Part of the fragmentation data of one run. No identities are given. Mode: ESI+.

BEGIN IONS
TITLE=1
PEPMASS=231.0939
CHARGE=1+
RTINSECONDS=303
74.084 8
96.092 21
108.995 5
115.037 9
123.105 3
134.997 7
138.021 6
151.179 4
153.009 3
158.032 5
159.083 8
161.152 3
173.104 8
175.075 80
177.097 6
183.182 16
185.174 24
189.208 13
190.002 3
194.174 6
196.060 2
203.118 61
212.098 7
213.230 100
214.152 24
END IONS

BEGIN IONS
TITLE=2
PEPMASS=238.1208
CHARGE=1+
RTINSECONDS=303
98.096 13
138.128 1
156.138 100
180.079 16
238.121 47
END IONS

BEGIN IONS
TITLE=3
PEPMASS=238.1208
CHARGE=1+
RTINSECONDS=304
98.121 1
156.091 100
174.123 1
178.175 2
180.074 16
196.150 1
220.234 16
221.131 2
END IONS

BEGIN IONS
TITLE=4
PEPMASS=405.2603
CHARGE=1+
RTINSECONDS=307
122.962 10
128.101 13
166.168 12
212.185 20
223.982 9
257.149 18
267.205 11
271.212 15
274.102 9
275.208 20
289.101 10
292.283 13
300.181 21
303.259 13
304.197 88
310.778 9
313.319 15
319.103 14
322.196 10
331.211 20
333.148 12
339.354 12
342.311 41
345.238 51
346.106 17
347.267 26
349.240 12
359.300 15
360.296 50
361.210 24
369.334 10
370.316 26
373.278 10
387.371 100
388.389 10
396.946 14
END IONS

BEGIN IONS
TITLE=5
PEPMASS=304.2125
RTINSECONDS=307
104.116 79
155.108 94
231.779 100
241.204 88
279.965 97
290.349 83
END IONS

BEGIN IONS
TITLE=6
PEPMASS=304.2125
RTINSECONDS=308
113.018 5
123.120 8
125.118 3
127.035 3
141.062 5
151.182 2
153.074 2
154.149 2
155.001 2
157.083 4
167.055 4
169.113 4
171.189 4
185.063 2
187.167 4
196.808 3
215.103 4
220.163 2
223.172 2
227.177 2
228.089 2
230.194 3
231.113 3
241.176 11
244.050 2
244.903 6
245.998 10
251.260 2
256.183 3
258.325 6
259.232 22
262.182 3
269.262 13
272.128 3
286.156 16
287.136 100
END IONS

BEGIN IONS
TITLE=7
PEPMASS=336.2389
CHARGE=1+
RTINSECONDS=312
95.115 21
97.064 9
99.043 21
112.971 12
121.026 18
123.047 17
125.070 6
136.012 10
139.036 13
140.113 12
144.073 4
157.084 4
167.139 11
189.014 6
195.201 4
205.142 9
218.079 4
220.239 11
233.066 6
234.250 11
257.199 4
262.291 33
263.922 3
273.159 83
277.192 3
278.252 17
279.999 4
290.274 7
291.169 8
292.913 5
301.207 5
304.210 6
309.145 4
318.277 100
319.265 16
326.226 19
END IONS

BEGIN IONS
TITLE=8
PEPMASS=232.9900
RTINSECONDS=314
95.103 1
106.061 4
109.044 1
111.045 9
113.125 4
121.075 4
122.900 3
134.941 26
136.112 1
137.138 4
145.114 3
149.006 14
150.054 3
151.019 5
153.016 3
155.000 2
159.117 2
161.124 4
165.040 3
170.991 26
173.087 6
174.124 3
175.052 18
176.121 1
177.019 7
179.215 1
187.079 100
188.120 2
189.067 15
191.120 22
196.152 3
197.100 3
201.143 1
203.167 10
205.071 97
215.163 94
END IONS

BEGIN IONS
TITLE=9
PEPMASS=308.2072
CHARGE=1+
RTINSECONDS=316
81.106 5
85.059 3
99.086 9
101.010 27
112.082 3
125.127 3
135.156 3
139.030 3
152.129 4
156.107 9
162.157 3
178.125 6
180.178 5
189.115 4
191.212 3
196.165 6
211.126 8
219.248 5
220.220 4
222.243 4
226.233 7
235.154 4
244.941 6
249.271 4
250.261 12
251.260 8
264.170 3
265.101 4
271.087 3
272.169 4
273.222 18
280.217 7
289.198 7
290.320 78
291.240 100
293.263 6
END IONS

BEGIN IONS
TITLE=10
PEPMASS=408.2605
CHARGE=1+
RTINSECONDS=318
88.066 7
97.020 21
99.056 11
108.970 9
111.085 9
112.995 11
115.139 5
121.078 6
123.041 19
137.053 4
153.024 5
155.074 7
157.007 12
159.155 4
169.062 5
278.257 12
287.316 5
292.187 62
294.222 4
295.142 7
305.119 5
306.213 8
311.366 4
320.275 4
329.307 7
332.288 20
334.359 19
335.332 6
343.317 4
345.184 43
350.232 5
360.312 11
363.234 39
372.284 8
390.247 100
391.333 41
END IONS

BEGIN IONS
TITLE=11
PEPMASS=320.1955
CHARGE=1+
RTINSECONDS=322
96.977 18
99.037 79
101.034 10
113.032 5
114.959 40
121.084 6
123.083 17
125.098 47
127.025 8
135.108 6
137.068 5
139.068 24
141.144 7
143.085 24
145.042 6
153.113 5
157.011 51
163.075 28
168.952 4
181.073 13
183.154 7
195.045 25
207.184 14
209.167 9
217.014 4
227.069 29
235.083 10
237.102 34
241.266 4
246.141 4
257.142 22
267.195 8
275.102 27
285.202 14
302.139 100
303.169 94
END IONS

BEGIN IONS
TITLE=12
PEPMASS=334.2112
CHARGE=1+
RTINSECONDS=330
97.038 10
99.074 10
100.966 11
109.141 5
111.029 10
112.974 22
115.101 8
123.078 8
125.042 4
137.178 4
139.158 4
152.986 4
154.082 3
155.150 5
159.114 4
167.091 3
169.064 7
171.128 11
183.159 6
187.156 11
202.185 4
204.109 13
229.027 3
236.248 4
237.282 4
241.159 4
250.015 10
251.215 18
260.159 24
271.226 16
277.897 4
289.194 18
293.333 6
299.270 7
316.225 100
317.259 15
END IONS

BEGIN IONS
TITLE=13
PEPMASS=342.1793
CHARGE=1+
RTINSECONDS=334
86.030 10
88.065 10
99.033 10
123.021 15
172.138 4
183.094 5
191.215 4
201.244 4
209.087 4
213.199 4
223.168 9
225.260 20
235.191 5
238.187 8
241.265 11
243.255 5
245.257 6
249.225 4
256.224 8
258.173 11
261.009 7
264.186 14
266.257 10
269.284 4
270.304 5
276.204 12
279.264 35
285.262 5
295.322 8
297.235 100
306.373 5
307.312 8
312.382 8
324.374 55
325.286 63
327.194 4
END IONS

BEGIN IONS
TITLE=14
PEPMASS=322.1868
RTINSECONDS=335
140.144 100
220.106 22
238.130 18
249.052 30
303.193 20
304.163 19
304.188 18
END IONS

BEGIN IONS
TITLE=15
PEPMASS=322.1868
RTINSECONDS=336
95.047 5
96.969 10
100.106 5
101.083 5
111.072 6
123.077 6
125.049 16
131.090 12
140.174 10
141.083 16
143.139 6
164.149 5
165.106 7
166.955 13
168.209 8
170.162 5
209.149 9
213.220 6
220.222 8
233.216 7
238.255 14
248.122 9
259.253 25
262.199 13
263.026 5
264.229 12
265.223 6
271.133 13
276.267 13
277.215 11
286.276 11
287.314 9
290.209 6
303.380 8
304.378 100
305.244 48
END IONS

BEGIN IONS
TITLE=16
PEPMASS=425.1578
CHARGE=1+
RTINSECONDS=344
99.047 2
123.088 2
139.171 3
168.189 7
175.215 2
193.197 2
205.234 2
221.198 4
229.233 2
233.137 2
237.288 2
251.265 3
277.219 2
293.217 4
295.299 5
307.228 2
309.276 2
315.185 2
320.332 2
323.230 2
324.128 2
325.198 2
337.337 2
351.272 10
365.343 12
367.313 6
371.384 2
379.290 8
380.416 9
389.389 5
390.393 8
393.664 3
395.306 3
397.389 3
407.224 19
408.367 100
END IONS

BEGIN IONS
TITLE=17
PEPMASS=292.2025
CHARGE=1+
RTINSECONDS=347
99.080 4
113.058 7
117.078 3
125.083 9
127.010 4
129.103 3
136.112 4
141.112 7
152.919 4
164.149 5
170.062 3
175.105 4
178.062 6
191.158 5
204.215 4
209.262 92
210.123 5
215.215 10
218.118 11
219.195 4
222.130 7
225.098 3
229.193 5
232.205 4
233.042 5
234.253 12
235.147 7
236.212 7
247.232 13
248.134 7
250.315 7
257.216 8
260.135 4
274.236 100
275.236 51
277.226 3
END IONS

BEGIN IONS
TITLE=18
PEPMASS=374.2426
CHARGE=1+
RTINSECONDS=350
97.092 14
101.115 7
121.139 7
123.057 12
125.114 6
141.160 5
153.147 9
167.137 6
169.123 7
171.052 6
179.192 12
183.113 11
201.094 7
205.214 6
208.255 9
211.262 8
229.199 5
253.238 12
254.248 12
255.229 6
269.258 9
271.251 14
272.261 8
283.248 7
289.269 11
291.203 52
293.316 8
300.316 8
311.375 90
314.222 8
315.235 9
329.264 44
339.345 23
342.380 12
356.305 60
357.297 100
END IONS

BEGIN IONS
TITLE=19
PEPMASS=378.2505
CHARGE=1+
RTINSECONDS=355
98.043 1
163.899 2
237.080 1
240.285 1
262.118 2
269.272 1
277.154 4
286.155 3
292.203 45
304.204 3
332.234 9
359.245 2
360.229 100
366.942 2
END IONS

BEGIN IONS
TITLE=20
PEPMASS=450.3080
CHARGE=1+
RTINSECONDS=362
123.016 10
137.062 4
143.108 6
157.117 4
165.025 4
197.150 4
206.181 4
283.026 12
284.179 4
285.201 10
292.234 6
345.370 6
348.124 9
363.426 9
367.669 6
369.201 4
371.409 5
372.240 4
386.460 4
387.357 12
390.392 10
392.349 100
393.262 19
394.304 48
395.318 5
399.493 4
402.381 4
404.716 5
405.380 24
407.218 4
414.462 5
415.354 5
416.402 4
427.426 5
432.417 26
433.376 16
END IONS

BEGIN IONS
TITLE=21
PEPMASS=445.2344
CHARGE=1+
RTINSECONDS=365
123.100 3
137.047 4
179.115 4
181.199 4
195.146 7
197.112 6
221.126 5
222.122 3
223.158 2
237.284 3
239.265 9
251.232 4
255.080 17
269.261 6
295.325 12
297.178 8
312.318 2
313.290 13
329.290 17
341.122 4
342.231 3
345.326 3
357.254 3
371.323 17
381.303 3
385.204 11
387.352 15
399.332 3
409.072 3
412.658 2
416.410 3
426.283 8
427.445 20
428.489 11
429.169 100
437.038 5
END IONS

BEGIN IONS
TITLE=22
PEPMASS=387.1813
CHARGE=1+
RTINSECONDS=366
96.966 3
103.063 1
105.006 100
108.981 2
118.959 7
126.916 17
136.945 3
144.936 4
203.120 2
233.005 6
245.043 4
263.007 15
265.058 9
271.093 1
281.054 46
369.191 5
END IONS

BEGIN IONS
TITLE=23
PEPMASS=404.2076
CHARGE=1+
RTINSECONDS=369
100.140 1
113.117 3
123.055 2
139.169 1
153.167 1
198.038 1
227.143 2
265.211 1
266.150 1
267.202 3
268.270 3
274.311 3
281.248 2
283.337 2
284.117 2
288.347 1
320.346 2
323.382 2
324.315 1
325.303 4
327.038 1
334.231 1
341.333 10
344.351 1
348.109 2
351.021 1
355.345 1
359.365 9
368.299 1
369.339 4
371.448 1
372.372 1
385.089 3
386.334 16
387.245 100
396.275 1
END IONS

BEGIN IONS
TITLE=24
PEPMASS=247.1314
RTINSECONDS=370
95.058 2
96.990 2
119.016 11
121.097 5
123.155 5
125.049 8
127.112 2
133.144 1
134.960 4
147.076 2
149.103 18
151.069 5
153.060 1
155.032 2
164.210 1
171.142 2
173.182 15
177.154 7
185.197 2
187.126 9
189.092 18
191.218 8
201.128 31
203.251 2
205.235 20
215.174 4
217.255 7
219.179 76
229.187 100
END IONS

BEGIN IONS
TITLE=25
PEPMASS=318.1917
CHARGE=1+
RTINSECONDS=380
83.075 11
93.073 5
95.068 16
97.074 18
100.971 19
109.096 5
111.098 18
113.000 54
115.091 8
123.046 22
125.025 20
127.125 13
139.135 6
141.093 8
149.069 5
151.061 4
153.153 18
165.088 4
167.113 12
171.092 43
183.204 6
184.142 6
202.176 4
221.131 4
225.247 6
227.251 6
237.256 12
251.239 14
255.253 12
258.267 7
273.104 15
283.231 6
286.334 4
290.281 6
300.336 62
301.228 100
END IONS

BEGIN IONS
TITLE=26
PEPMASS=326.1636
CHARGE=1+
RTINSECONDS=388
127.052 9
153.155 11
157.042 8
163.137 10
169.154 10
179.196 19
182.170 18
183.044 10
191.100 12
202.190 8
207.152 9
214.087 8
219.142 60
228.165 12
236.066 7
238.219 15
242.177 9
243.123 58
244.130 16
249.277 9
250.130 8
250.978 26
252.044 16
265.268 10
266.217 17
279.221 9
280.254 28
281.270 83
282.147 12
290.236 22
291.248 41
294.264 18
298.309 16
308.238 100
309.223 47
318.881 12
END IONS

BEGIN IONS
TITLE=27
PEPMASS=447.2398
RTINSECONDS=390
100.112 4
108.885 3
134.940 3
148.996 3
181.024 100
216.124 14
217.126 5
232.119 5
233.124 4
263.849 3
270.963 3
289.105 94
311.088 6
400.195 5
402.239 32
425.790 3
447.237 15
END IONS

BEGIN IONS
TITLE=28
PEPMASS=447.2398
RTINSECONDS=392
141.176 13
171.203 2
180.962 9
213.066 3
216.210 4
232.232 5
249.149 2
255.220 4
271.133 4
281.034 2
289.094 100
297.219 4
299.262 2
307.253 3
311.318 7
327.253 6
333.288 4
345.354 4
348.358 12
365.417 2
366.167 3
373.407 4
376.299 8
386.384 3
387.214 8
388.337 12
389.259 17
401.250 6
402.338 43
405.833 3
412.393 3
415.303 3
429.322 12
430.300 7
431.124 27
438.843 5
END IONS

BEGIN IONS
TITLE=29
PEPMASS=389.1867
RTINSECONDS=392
105.070 100
106.073 55
107.076 13
119.049 2
140.144 2
243.152 3
271.144 2
288.194 2
315.180 3
333.193 53
389.185 2
END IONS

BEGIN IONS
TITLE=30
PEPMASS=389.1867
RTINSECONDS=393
97.076 4
98.093 2
104.996 100
106.021 62
107.070 14
109.004 2
110.091 2
118.942 4
120.041 3
127.009 12
127.958 9
129.067 4
137.074 1
138.071 2
145.074 4
146.054 2
216.819 2
233.059 3
234.166 5
235.123 9
246.133 2
247.169 4
263.198 3
264.103 7
265.116 15
266.184 7
267.138 10
271.179 3
281.107 6
282.162 24
283.130 47
287.272 2
288.309 3
333.238 53
371.280 15
372.295 4
END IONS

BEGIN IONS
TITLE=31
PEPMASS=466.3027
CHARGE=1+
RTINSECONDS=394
119.142 4
125.080 4
143.115 5
157.076 4
219.127 3
227.156 4
277.173 4
312.215 4
318.241 3
320.215 5
321.233 5
336.374 7
350.355 5
353.262 4
358.850 6
367.331 5
378.362 5
379.284 6
380.306 4
381.251 61
382.142 5
390.447 6
393.378 4
403.271 16
406.337 15
407.502 6
408.352 100
411.177 5
415.396 4
419.436 74
420.298 14
421.298 66
422.275 4
431.200 5
448.415 92
449.352 32
END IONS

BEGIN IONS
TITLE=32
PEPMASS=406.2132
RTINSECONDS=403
97.065 5
111.142 4
123.116 6
183.000 5
206.118 24
220.108 7
234.858 5
286.715 4
304.166 100
322.176 49
336.165 4
360.217 5
361.129 28
361.232 43
388.222 9
END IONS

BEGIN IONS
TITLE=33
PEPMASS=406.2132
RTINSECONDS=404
97.040 2
99.126 4
111.077 3
112.996 3
123.115 6
127.104 2
137.045 3
139.148 6
151.122 2
195.101 2
206.148 7
210.067 2
216.075 4
249.133 2
267.182 2
304.203 100
305.033 3
306.265 3
322.198 6
327.329 2
328.221 2
343.240 8
347.424 2
349.356 3
360.311 7
361.230 54
362.202 4
364.130 2
370.179 3
371.218 5
377.433 3
378.445 4
383.105 3
388.216 27
389.257 98
397.796 3
END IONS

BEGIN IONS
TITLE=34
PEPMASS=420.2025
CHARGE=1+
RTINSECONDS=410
220.174 3
283.237 2
292.230 1
313.136 1
318.256 3
322.219 1
339.275 1
343.213 2
357.279 2
360.161 2
362.293 2
364.200 1
369.396 1
374.416 2
375.383 16
385.180 2
389.334 1
402.209 14
403.256 100
404.027 1
END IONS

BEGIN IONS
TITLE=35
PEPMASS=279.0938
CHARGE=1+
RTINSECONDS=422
109.099 1
123.102 4
125.066 2
139.107 1
141.161 2
147.135 1
148.977 19
151.131 2
152.919 2
157.147 1
161.036 2
163.143 3
166.976 3
171.108 3
172.137 2
177.167 2
179.068 3
181.092 1
183.218 1
187.020 3
191.124 2
195.063 5
203.146 4
205.039 100
209.211 4
217.235 2
219.270 6
221.168 12
221.992 1
223.140 3
233.203 6
237.160 4
238.259 2
243.239 8
261.180 70
262.257 6
END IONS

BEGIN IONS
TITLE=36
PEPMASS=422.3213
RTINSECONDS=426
376.260 11
377.263 100
422.321 3
END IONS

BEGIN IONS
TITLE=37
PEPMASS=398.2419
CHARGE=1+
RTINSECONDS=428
88.094 4
119.051 3
144.138 4
183.106 4
210.006 3
212.184 2
213.109 3
225.116 2
227.237 3
239.192 3
263.215 2
265.180 3
268.263 3
280.282 5
293.187 2
297.194 7
309.284 2
323.939 2
326.310 5
335.294 7
338.278 5
339.062 3
341.384 3
342.097 3
350.328 4
353.351 8
356.177 2
362.285 3
364.277 2
366.335 6
368.156 4
369.346 2
371.017 3
380.237 100
381.348 26
389.359 3
END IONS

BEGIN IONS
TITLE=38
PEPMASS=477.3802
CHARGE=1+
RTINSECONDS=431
102.042 100
375.323 1
376.285 15
377.324 11
378.331 3
414.390 1
417.299 1
421.387 2
432.275 3
459.508 2
460.409 2
END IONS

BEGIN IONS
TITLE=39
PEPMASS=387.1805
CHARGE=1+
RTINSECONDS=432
96.985 4
103.004 1
105.018 100
108.931 2
118.949 7
126.959 16
136.974 3
144.952 4
187.071 2
203.010 2
214.966 1
233.038 5
245.104 4
263.051 17
265.079 10
281.078 44
369.195 4
END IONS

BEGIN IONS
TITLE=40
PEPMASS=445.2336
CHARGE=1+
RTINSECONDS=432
111.106 2
155.028 8
181.050 4
197.128 8
230.056 6
236.197 7
240.129 7
261.051 1
267.190 16
286.262 5
289.212 9
291.206 3
298.355 6
301.187 7
311.223 9
312.213 7
313.198 4
324.302 8
326.386 2
341.202 15
360.103 6
369.443 16
371.370 11
376.228 6
381.285 12
385.367 25
410.469 10
426.741 13
427.363 23
429.239 100
END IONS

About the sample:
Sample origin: Homo sapiens
Mass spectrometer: LTQ Orbitrap Velos
Preparation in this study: MPLEx chloroform/methanol extraction of cells; lipid (organic) phase dried and analysed by LC-MS/MS on an LTQ Orbitrap Velos, HSS T3 column, positive mode.
Method: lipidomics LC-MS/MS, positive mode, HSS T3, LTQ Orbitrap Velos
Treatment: icMERS-CoV infection
Time: 48 h
Material: primary lung fibroblasts
Title: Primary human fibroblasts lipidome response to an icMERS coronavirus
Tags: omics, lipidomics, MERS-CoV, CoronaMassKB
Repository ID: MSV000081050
